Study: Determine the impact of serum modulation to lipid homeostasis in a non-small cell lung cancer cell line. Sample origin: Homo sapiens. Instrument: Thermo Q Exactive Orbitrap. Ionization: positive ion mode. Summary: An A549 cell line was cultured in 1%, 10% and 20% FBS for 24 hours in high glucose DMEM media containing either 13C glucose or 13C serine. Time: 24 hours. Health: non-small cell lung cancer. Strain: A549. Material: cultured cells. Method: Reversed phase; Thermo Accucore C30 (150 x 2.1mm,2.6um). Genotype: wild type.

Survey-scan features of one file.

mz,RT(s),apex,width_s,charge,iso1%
730.538,1008,9.4e6,30,1,44
856.585,1011,6.2e6,9,1,51
689.559,1012,1.2e7,8,1,42
692.522,1015,3.5e6,10,1,37
695.532,1015,2.3e6,9,1,53
537.165,1021,1.3e6,16,-,-
780.553,1021,2.3e7,10,1,49
783.563,1021,1.7e7,10,1,52
789.583,1021,4.5e6,9,1,64
787.576,1021,3.6e6,8,-,-
788.579,1021,3.1e6,8,-,-
793.596,1021,2.3e6,8,1,39
802.534,1022,1.2e6,9,1,50
721.548,1023,6.8e6,18,1,45
536.165,1023,3.3e6,18,-,-
693.599,1025,2.1e6,6,1,38
806.568,1026,1.5e7,10,1,52
998.288,1026,2.6e6,6,1,86
664.527,1028,1.3e6,10,1,38
771.563,1028,1.6e6,9,1,40
768.553,1029,2.4e6,9,1,40
667.537,1029,1.4e6,10,1,36
723.569,1030,1.2e7,9,1,40
738.506,1032,1.2e6,7,1,50
741.516,1032,1.2e6,6,1,43
718.538,1033,7.3e6,20,1,41
797.578,1033,2.7e6,14,-,-
764.522,1035,3.5e6,7,1,40
767.532,1035,3.0e6,7,1,37
794.568,1035,3.0e6,13,1,44
747.563,1037,7.1e6,20,1,42
744.552,1039,5.3e6,18,-,-
731.540,1039,3.8e6,8,-,-
681.521,1040,1.4e6,6,1,44
759.562,1041,9.8e6,12,1,42
730.537,1041,8.7e6,9,-,-
756.552,1041,8.2e6,13,1,46
745.555,1041,2.3e6,18,1,40
690.542,1041,1.3e6,17,1,47
765.582,1041,1.2e6,14,-,-
819.610,1041,4.2e6,11,-,-
773.577,1041,3.5e6,14,1,42
763.575,1041,1.1e6,12,-,-
810.581,1042,1.2e7,10,-,-
815.597,1042,6.6e6,10,-,-
817.604,1042,6.5e6,10,-,-
770.567,1042,2.1e6,16,1,49
821.617,1042,1.8e6,11,-,-
725.554,1043,1.9e7,9,1,44
729.568,1043,1.8e6,9,1,47
733.580,1043,1.5e6,8,1,44
741.529,1043,1.4e6,8,1,47
809.578,1044,2.5e7,11,-,-
813.590,1044,5.2e6,10,1,76
717.618,1044,5.1e6,7,1,32
818.607,1044,2.8e6,10,-,-
721.631,1044,1.9e6,8,1,32
703.574,1044,3.4e8,8,1,45
806.567,1044,3.6e7,9,1,49
709.592,1044,3.4e7,8,1,41
707.586,1044,3.0e7,7,1,39
713.605,1044,1.9e7,7,1,33
816.600,1044,4.5e6,10,-,-
812.586,1044,4.0e6,9,-,-
820.613,1044,1.8e6,9,-,-
838.602,1044,1.3e6,10,-,-
828.549,1045,1.1e6,10,-,-
709.547,1047,5.9e7,9,1,68
715.566,1047,4.0e7,8,1,60
713.560,1047,3.5e7,9,-,-
719.579,1047,2.5e7,9,1,47
835.592,1047,2.0e7,10,1,44
727.606,1047,4.8e6,7,1,29
858.598,1047,2.5e6,10,-,-
729.521,1047,1.1e6,8,-,-
706.537,1047,7.6e7,9,1,43
712.556,1047,2.9e7,8,-,-
714.563,1047,2.9e7,8,-,-
737.549,1047,1.2e6,3,1,59
832.583,1048,2.0e7,9,1,54
723.592,1048,1.2e7,8,1,41
731.526,1048,1.9e6,7,-,-
861.608,1048,1.3e6,8,1,52
728.517,1048,2.8e6,7,-,-
859.602,1048,1.5e6,10,-,-
757.572,1049,1.3e6,6,1,37
764.555,1050,4.6e6,8,1,45
565.528,1051,1.2e6,5,1,38
543.546,1052,7.5e6,6,1,33
525.535,1052,5.0e6,5,1,35
757.543,1052,6.6e6,9,1,45
738.644,1052,6.2e6,7,1,42
790.572,1052,1.9e6,9,1,47
754.625,1052,1.4e6,8,-,-
760.553,1052,1.2e6,6,-,-
735.562,1053,2.2e8,15,1,51
741.581,1053,7.2e7,16,1,54
739.575,1053,6.5e7,15,1,71
749.608,1053,9.2e6,16,1,40
754.533,1053,6.5e6,16,1,48
